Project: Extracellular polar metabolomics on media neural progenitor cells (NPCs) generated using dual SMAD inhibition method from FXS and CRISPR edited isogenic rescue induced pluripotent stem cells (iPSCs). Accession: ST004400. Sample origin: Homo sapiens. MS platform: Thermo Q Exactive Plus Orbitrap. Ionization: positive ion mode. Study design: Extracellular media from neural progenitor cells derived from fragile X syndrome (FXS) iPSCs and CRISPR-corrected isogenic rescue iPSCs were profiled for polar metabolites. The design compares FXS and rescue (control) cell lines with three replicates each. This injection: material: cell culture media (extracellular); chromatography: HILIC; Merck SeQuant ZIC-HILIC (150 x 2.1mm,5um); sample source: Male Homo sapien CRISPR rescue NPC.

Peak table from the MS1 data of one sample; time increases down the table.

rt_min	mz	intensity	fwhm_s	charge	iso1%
6.38	200.058	8.8e4	13	-	-
6.38	180.088	8.4e4	20	-	-
6.40	89.108	3.9e5	77	-	-
6.40	198.123	3.8e5	17	-	-
6.40	77.042	1.8e5	11	-	-
6.40	222.116	1.7e5	14	-	-
6.40	212.084	1.3e5	36	-	-
6.40	112.100	1.1e5	9	-	-
6.40	246.181	8.5e4	13	-	-
6.40	396.195	7.6e4	10	-	-
6.40	354.078	7.4e4	14	-	-
6.43	118.082	4.8e5	13	-	-
6.43	222.108	4.5e5	14	-	-
6.43	298.161	3.2e5	14	1	25
6.43	196.064	2.2e5	17	-	-
6.43	118.073	1.9e5	11	-	-
6.43	98.097	1.9e5	123	-	-
6.43	314.138	1.7e5	13	-	-
6.43	351.143	1.4e5	11	-	-
6.43	127.106	1.2e5	40	-	-
6.43	212.104	1.1e5	31	-	-
6.43	118.095	1.0e5	10	-	-
6.43	208.108	9.1e4	33	-	-
6.45	158.129	3.8e5	70	-	-
6.45	162.050	3.7e5	16	-	-
6.45	96.081	3.3e5	71	-	-
6.45	374.213	2.0e5	11	-	-
6.45	278.123	1.7e5	13	-	-
6.45	316.190	1.6e5	67	-	-
6.45	247.106	1.4e5	27	-	-
6.45	212.105	1.4e5	19	-	-
6.45	170.092	1.3e5	33	-	-
6.45	192.138	9.5e4	36	-	-
6.45	137.107	9.5e4	39	-	-
6.45	333.168	9.1e4	23	-	-
6.45	356.217	7.9e4	6	-	-
6.45	172.144	7.0e4	17	-	-
6.45	260.112	6.7e4	7	-	-
6.45	171.076	6.6e4	14	-	-
6.45	131.120	4.8e4	6	-	-
6.47	194.085	5.1e5	40	-	-
6.47	226.107	4.8e5	10	-	-
6.47	80.050	3.7e5	34	-	-
6.47	320.143	1.9e5	13	-	-
6.47	238.086	1.8e5	14	-	-
6.47	428.275	1.5e5	39	-	-
6.47	182.117	1.4e5	14	-	-
6.47	182.190	1.2e5	27	-	-
6.47	153.066	1.2e5	46	-	-
6.47	264.191	1.2e5	80	-	-
6.47	158.040	1.2e5	60	-	-
6.47	178.097	1.2e5	17	-	-
6.47	409.183	1.0e5	13	-	-
6.47	220.040	8.8e4	56	-	-
6.47	176.139	8.5e4	21	-	-
6.47	244.118	6.1e4	7	-	-
6.50	102.092	3.4e5	44	-	-
6.50	160.108	1.9e5	13	-	-
6.50	73.078	1.8e5	11	-	-
6.50	210.112	1.1e5	70	-	-
6.50	278.247	1.1e5	46	-	-
6.50	336.120	8.4e4	6	-	-
6.50	196.144	8.3e4	37	-	-
6.52	198.079	3.1e5	74	-	-
6.52	223.074	2.0e5	13	-	-
6.52	184.144	1.1e5	21	-	-
6.52	196.097	1.0e5	17	-	-
6.52	284.197	1.0e5	41	-	-
6.52	150.112	9.4e4	40	-	-
6.52	146.129	7.5e4	37	-	-
6.55	332.331	3.4e5	20	1	23
6.55	365.157	1.0e5	36	-	-
6.55	218.129	8.9e4	11	-	-
6.55	148.087	7.7e4	14	-	-
6.55	225.123	7.7e4	7	-	-
6.55	497.235	7.6e4	13	-	-
6.55	213.160	5.8e4	9	-	-
6.57	144.113	4.3e5	76	-	-
6.57	237.196	1.1e5	97	-	-
6.57	152.082	9.0e4	36	-	-
6.57	168.077	9.0e4	10	-	-
6.57	119.086	7.9e4	10	-	-
6.57	106.100	7.2e4	37	-	-
6.59	73.077	5.9e5	14	-	-
6.59	107.061	4.9e5	46	-	-
6.59	98.072	3.9e5	49	-	-
6.59	91.055	2.9e5	36	-	-
6.59	197.128	2.8e5	41	-	-
6.59	130.123	2.2e5	40	-	-
6.59	182.092	2.0e5	26	-	-
6.59	154.097	1.8e5	89	-	-
6.59	137.082	1.4e5	14	-	-
6.59	122.071	1.4e5	46	-	-
6.59	135.092	1.4e5	43	-	-
6.59	125.082	1.3e5	71	-	-
6.59	131.082	1.0e5	84	-	-
6.59	161.128	1.0e5	36	-	-
6.59	163.098	9.7e4	43	-	-
6.59	173.201	7.2e4	19	-	-
6.59	185.165	6.3e4	34	-	-
